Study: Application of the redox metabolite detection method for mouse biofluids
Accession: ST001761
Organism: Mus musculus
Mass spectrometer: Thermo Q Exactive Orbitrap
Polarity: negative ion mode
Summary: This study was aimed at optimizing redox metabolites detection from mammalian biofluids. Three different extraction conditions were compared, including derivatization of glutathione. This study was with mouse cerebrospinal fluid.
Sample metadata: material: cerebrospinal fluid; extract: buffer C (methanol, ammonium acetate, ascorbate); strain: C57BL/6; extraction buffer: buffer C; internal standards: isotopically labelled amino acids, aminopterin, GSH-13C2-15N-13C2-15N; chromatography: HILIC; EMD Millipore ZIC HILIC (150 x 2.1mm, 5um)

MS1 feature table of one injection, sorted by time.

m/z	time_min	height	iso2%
320.063	11.96	4.2e4	-
130.999	11.96	2.5e4	-
482.035	11.96	2.2e4	-
406.050	12.00	2.3e4	-
384.068	12.02	6.2e4	-
96.970	12.03	1.6e5	-
95.981	12.03	1.3e5	-
156.944	12.03	1.1e5	-
127.999	12.03	9.6e4	-
305.064	12.03	5.7e4	-
354.069	12.03	3.1e4	-
199.134	12.03	2.5e4	-
359.044	12.05	2.6e5	-
101.061	12.07	1.4e5	-
188.021	12.07	9.6e4	-
127.040	12.07	2.9e4	-
231.001	12.07	2.8e4	-
380.049	12.09	1.1e5	11
142.999	12.11	4.5e4	-
135.945	12.11	3.5e4	-
403.063	12.11	3.1e4	-
198.005	12.11	2.4e4	-
252.983	12.11	2.3e4	-
360.070	12.11	2.2e4	-
175.018	12.14	1.0e5	-
93.035	12.14	9.6e4	-
175.016	12.14	6.5e4	-
174.017	12.14	4.1e4	-
352.062	12.14	3.3e4	-
361.054	12.14	3.1e4	-
86.025	12.14	2.8e4	-
96.009	12.14	2.4e4	-
131.072	12.14	2.3e4	-
198.991	12.14	2.2e4	-
359.044	12.16	1.9e5	-
375.039	12.16	5.8e4	-
373.041	12.16	5.8e4	-
253.003	12.16	4.2e4	-
99.009	12.18	1.7e5	-
194.083	12.18	2.4e4	-
382.064	12.21	1.4e5	-
477.102	12.21	7.8e4	-
274.058	12.21	3.2e4	-
199.098	12.21	2.9e4	-
290.974	12.21	2.8e4	-
268.992	12.21	2.7e4	-
158.945	12.21	2.3e4	-
357.067	12.23	2.8e4	-
96.970	12.25	1.5e5	-
175.033	12.25	1.1e5	-
359.044	12.25	9.0e4	-
278.999	12.25	7.6e4	-
332.064	12.25	6.9e4	-
253.003	12.25	5.0e4	-
247.010	12.25	4.3e4	-
373.040	12.25	3.9e4	-
183.103	12.25	2.8e4	-
432.128	12.27	3.9e4	-
85.030	12.29	1.5e5	-
166.023	12.29	3.1e4	-
112.012	12.29	2.7e4	-
134.048	12.32	5.4e4	-
254.016	12.32	3.9e4	-
174.955	12.32	2.9e4	-
312.173	12.32	2.6e4	-
166.015	12.32	2.2e4	-
93.019	12.36	3.2e4	-
265.165	12.36	2.5e4	-
132.868	12.36	2.4e4	-
294.180	12.36	2.3e4	-
359.044	12.38	1.4e5	-
373.040	12.38	5.2e4	-
349.043	12.40	6.1e4	-
145.124	12.40	3.8e4	-
368.057	12.40	2.3e4	-
179.989	12.40	2.2e4	-
175.015	12.43	6.9e4	-
144.976	12.43	2.2e4	-
319.032	12.45	9.7e4	-
116.983	12.47	1.7e5	-
396.962	12.47	3.7e4	-
306.986	12.47	3.3e4	-
228.997	12.47	3.0e4	-
521.091	12.49	3.2e4	-
90.972	12.54	2.1e5	-
395.970	12.54	8.4e4	-
119.051	12.54	2.2e4	-
178.958	12.58	2.6e4	-
338.074	12.58	2.6e4	-
346.044	12.58	2.5e4	-
201.114	12.62	2.2e4	-
128.997	12.65	1.5e5	-
332.063	12.65	6.0e4	-
137.036	12.65	4.8e4	-
93.019	12.65	3.4e4	-
138.965	12.65	2.7e4	-
100.986	12.69	2.0e5	-
404.046	12.69	2.9e4	-
128.036	12.73	2.5e5	-
278.999	12.73	2.0e5	-
332.063	12.73	1.8e5	-
117.019	12.73	1.8e5	-
105.019	12.73	1.7e5	-
136.033	12.73	1.7e5	-
197.007	12.73	1.6e5	-
129.092	12.73	1.4e5	-
302.053	12.73	8.6e4	-
253.002	12.73	7.5e4	-
86.000	12.73	6.6e4	-
381.050	12.73	5.9e4	-
137.967	12.73	4.5e4	-
339.058	12.73	4.3e4	-
174.041	12.73	4.2e4	-
206.031	12.73	4.1e4	-
350.044	12.73	4.1e4	-
155.072	12.73	3.4e4	-
306.986	12.73	3.2e4	-
72.993	12.73	3.2e4	-
234.992	12.73	3.1e4	-
133.945	12.73	2.7e4	-
213.143	12.73	2.4e4	-
146.046	12.73	2.3e4	-
312.037	12.75	7.7e4	-
149.097	12.76	3.1e4	-
359.043	12.80	1.7e5	-
90.971	12.84	1.9e5	-
240.871	12.84	2.6e4	-
96.978	12.87	7.7e4	-
540.073	12.87	3.6e4	-
158.976	12.87	2.4e4	-
367.053	12.91	1.5e5	-
349.042	12.91	1.4e5	-
373.040	12.91	1.3e5	-
358.047	12.91	1.0e5	-
278.999	12.91	9.3e4	-
332.063	12.91	7.1e4	-
175.035	12.91	6.3e4	-
165.997	12.91	3.2e4	-
172.025	12.91	3.0e4	-
119.050	12.91	2.3e4	-
143.035	12.91	2.3e4	-
347.026	12.94	5.7e4	-
125.900	12.94	2.2e4	-
345.058	12.98	2.0e5	-
518.090	12.98	2.0e5	-
251.016	12.98	1.0e5	-
367.040	12.98	3.3e4	-
142.999	12.98	3.2e4	-
254.016	12.98	3.0e4	-
93.019	13.02	2.4e4	-
175.033	13.05	2.5e5	-
175.017	13.05	2.1e5	-
175.031	13.05	1.8e5	-
367.052	13.05	1.7e5	-
373.040	13.05	1.5e5	-
278.999	13.05	1.1e5	-
201.022	13.05	1.0e5	-
332.063	13.05	9.2e4	-
253.002	13.05	8.2e4	-
302.052	13.05	3.2e4	-
234.992	13.05	3.0e4	-
278.002	13.05	2.6e4	-
157.014	13.05	2.4e4	-
151.051	13.05	2.4e4	-
125.025	13.05	2.2e4	-
96.978	13.13	7.1e4	-
166.041	13.13	3.3e4	-
93.019	13.13	2.6e4	-
238.889	13.13	2.5e4	-
332.063	13.16	8.9e4	-
373.039	13.16	6.9e4	-
276.992	13.16	2.3e4	-
101.061	13.20	1.5e5	-
258.921	13.20	5.2e4	-
122.033	13.20	3.1e4	-
76.970	13.24	2.0e5	-
93.035	13.24	1.1e5	-
235.122	13.24	3.7e4	-
148.962	13.24	3.3e4	-
220.937	13.24	3.1e4	-
394.851	13.24	2.5e4	-
127.004	13.27	1.7e5	-
234.158	13.27	2.3e4	-
133.066	13.27	2.2e4	-
367.053	13.31	1.6e5	-
99.009	13.31	1.4e5	-
278.999	13.31	1.1e5	-
332.063	13.31	9.1e4	-
253.002	13.31	8.0e4	-
197.007	13.31	7.6e4	-
339.057	13.31	4.3e4	-
326.188	13.31	3.6e4	-
302.052	13.31	3.1e4	-
174.041	13.31	2.6e4	-
278.002	13.31	2.6e4	-
157.051	13.31	2.4e4	-
111.045	13.31	2.4e4	-
220.147	13.35	3.0e4	-
169.099	13.35	2.5e4	-
276.932	13.35	2.5e4	-
96.978	13.38	7.0e4	-
149.097	13.38	2.9e4	-
92.026	13.38	2.5e4	-
166.055	13.42	7.4e4	-
373.040	13.42	6.8e4	-
352.061	13.42	5.0e4	-
96.985	13.42	3.4e4	-
78.959	13.42	2.2e4	-
198.955	13.46	7.4e4	-
359.043	13.46	6.3e4	-
166.023	13.46	2.8e4	-
367.040	13.48	4.1e4	-
346.062	13.49	4.5e4	-
154.999	13.49	3.2e4	-
112.004	13.49	2.2e4	-
289.020	13.56	8.8e4	-
314.886	13.56	3.9e4	-
103.040	13.56	3.7e4	-
220.936	13.56	3.0e4	-
112.999	13.56	2.5e4	-
224.916	13.56	2.3e4	-
173.119	13.56	2.3e4	-
197.958	13.56	2.3e4	-
154.948	13.60	1.5e5	-
367.052	13.66	1.4e5	-
332.063	13.66	1.2e5	-
302.052	13.66	3.8e4	-
278.999	13.67	7.6e4	-
253.002	13.67	5.5e4	-
86.000	13.67	3.2e4	-
114.937	13.67	3.2e4	-
72.993	13.67	2.2e4	-
396.961	13.71	3.5e4	-
108.046	13.71	2.5e4	-
352.895	13.75	2.2e4	-
147.030	13.78	2.2e5	-
192.023	13.82	2.3e4	-
134.973	13.82	2.2e4	-
347.026	13.86	5.6e4	-
138.942	13.86	2.3e4	-
359.044	13.89	5.9e4	-
367.053	13.89	4.7e4	-
278.999	13.89	4.7e4	-
185.082	13.89	4.2e4	-
373.040	13.89	3.8e4	-
298.047	13.89	3.2e4	-
162.960	13.93	1.2e5	-
125.900	13.93	2.6e4	-
224.083	13.93	2.5e4	-
132.868	13.93	2.3e4	-
158.976	13.93	2.2e4	-
351.058	13.97	2.5e5	-
223.134	13.97	2.2e4	-
76.970	14.00	2.0e5	-
165.997	14.00	2.5e4	-
153.031	14.00	2.4e4	-
332.063	14.02	3.1e4	-
159.067	14.03	3.6e4	-
99.009	14.05	1.3e5	-
137.036	14.05	5.3e4	-
174.955	14.05	3.1e4	-
194.953	14.05	2.5e4	-
145.099	14.08	2.5e5	-
93.001	14.08	4.5e4	-
126.020	14.08	2.5e4	-
119.050	14.08	2.4e4	-
211.134	14.08	2.3e4	-
367.053	14.12	1.0e5	-
278.999	14.13	9.8e4	-
332.063	14.13	8.2e4	-
96.978	14.13	6.2e4	-
395.969	14.13	5.1e4	-
253.002	14.13	3.9e4	-
103.040	14.13	3.2e4	-
153.092	14.13	2.7e4	-
86.000	14.13	2.5e4	-
306.986	14.13	2.4e4	-
141.056	14.13	2.3e4	-
147.030	14.15	2.1e5	-
116.960	14.15	4.3e4	-
93.019	14.15	2.8e4	-
185.091	14.15	2.7e4	-
139.015	14.15	2.2e4	-
153.113	14.18	8.8e4	-
221.182	14.18	2.2e4	-
246.930	14.20	7.1e4	-
91.040	14.20	3.6e4	-
213.144	14.20	3.1e4	-
125.061	14.20	2.5e4	-
199.134	14.20	2.5e4	-
145.087	14.20	2.4e4	-
320.896	14.23	3.2e4	-
93.019	14.23	2.9e4	-
312.915	14.23	2.7e4	-
112.041	14.23	2.5e4	-
174.041	14.23	2.2e4	-
96.978	14.25	6.1e4	-
278.999	14.25	2.2e4	-
241.145	14.28	2.9e4	-
96.009	14.28	2.2e4	-
351.058	14.30	1.1e5	-
254.982	14.30	4.2e4	-
220.937	14.30	4.2e4	-
254.016	14.33	4.0e4	-
93.019	14.36	3.2e4	-
238.889	14.36	2.8e4	-
199.098	14.36	2.5e4	-
312.902	14.36	2.2e4	-
351.058	14.38	2.5e5	-
332.063	14.38	5.3e4	-
175.032	14.38	5.3e4	-
367.053	14.38	3.8e4	-
253.003	14.38	2.8e4	-
157.051	14.41	2.6e4	-
96.985	14.41	2.6e4	-
101.061	14.43	1.4e5	-
394.852	14.43	2.7e4	-
298.914	14.46	2.8e4	-
299.044	14.46	2.5e4	-
332.063	14.51	6.7e4	-
278.999	14.51	4.4e4	-
197.007	14.51	4.3e4	-
367.053	14.51	4.3e4	-
253.002	14.51	3.5e4	-
94.993	14.53	1.2e5	-
286.923	14.53	2.2e4	-
394.966	14.56	2.6e5	-
154.088	14.56	2.8e4	-
144.976	14.56	2.3e4	-
74.994	14.58	6.6e4	-
134.048	14.61	5.2e4	-
115.004	14.63	2.1e5	-
111.009	14.68	1.5e5	-
96.978	14.68	7.5e4	-
195.086	14.68	6.4e4	-
188.955	14.68	2.5e4	-
166.015	14.68	2.2e4	-
205.095	14.71	4.5e4	-
138.094	14.71	3.8e4	-
124.041	14.71	3.3e4	-
227.072	14.71	3.2e4	-
157.051	14.71	2.4e4	-
194.082	14.71	2.2e4	-
93.019	14.73	3.1e4	-
310.878	14.73	2.8e4	-
245.087	14.73	2.4e4	-
251.016	14.76	1.2e5	-
125.900	14.76	2.8e4	-
292.892	14.76	2.2e4	-
96.009	14.76	2.2e4	-
131.083	14.78	4.8e4	-
278.999	14.83	2.6e4	-
367.052	14.83	2.2e4	-
332.063	14.83	5.0e4	-
253.002	14.83	3.3e4	-
256.891	14.83	3.2e4	-
346.878	14.83	2.4e4	-
351.058	14.85	1.2e5	-
125.900	14.86	2.3e4	-
174.955	14.88	4.1e4	-
183.103	14.88	2.8e4	-
93.019	14.88	2.5e4	-
112.041	14.91	2.5e4	-
235.954	14.91	2.1e4	-
140.978	14.93	1.1e5	-
194.906	15.01	2.2e4	-
90.971	15.03	2.2e5	-
180.958	15.03	8.5e4	-
244.906	15.03	3.8e4	-
223.134	15.03	2.4e4	-
166.015	15.03	2.3e4	-
306.986	15.06	2.7e4	-
376.862	15.11	3.2e4	-
284.268	15.11	2.3e4	-
316.894	15.11	2.3e4	-
165.997	15.13	2.5e4	-
351.058	15.16	6.4e4	-
294.904	15.16	4.9e4	-
434.844	15.16	2.5e4	-
174.017	15.16	2.3e4	-
125.900	15.18	2.6e4	-
96.978	15.21	6.7e4	-
213.144	15.21	2.3e4	-
238.889	15.23	2.6e4	-
128.036	15.26	2.0e5	-
117.020	15.26	1.7e5	-
351.058	15.29	6.5e4	-
332.063	15.29	3.1e4	-
93.019	15.29	2.5e4	-
204.913	15.36	5.8e4	-
93.019	15.36	2.4e4	-
395.969	15.39	4.2e4	-
145.014	15.41	1.6e5	-
351.058	15.41	1.5e5	-
96.977	15.41	6.3e4	-
332.063	15.41	5.5e4	-
367.053	15.41	2.6e4	-
278.999	15.41	2.6e4	-
253.002	15.41	2.5e4	-
90.971	15.44	2.2e5	-
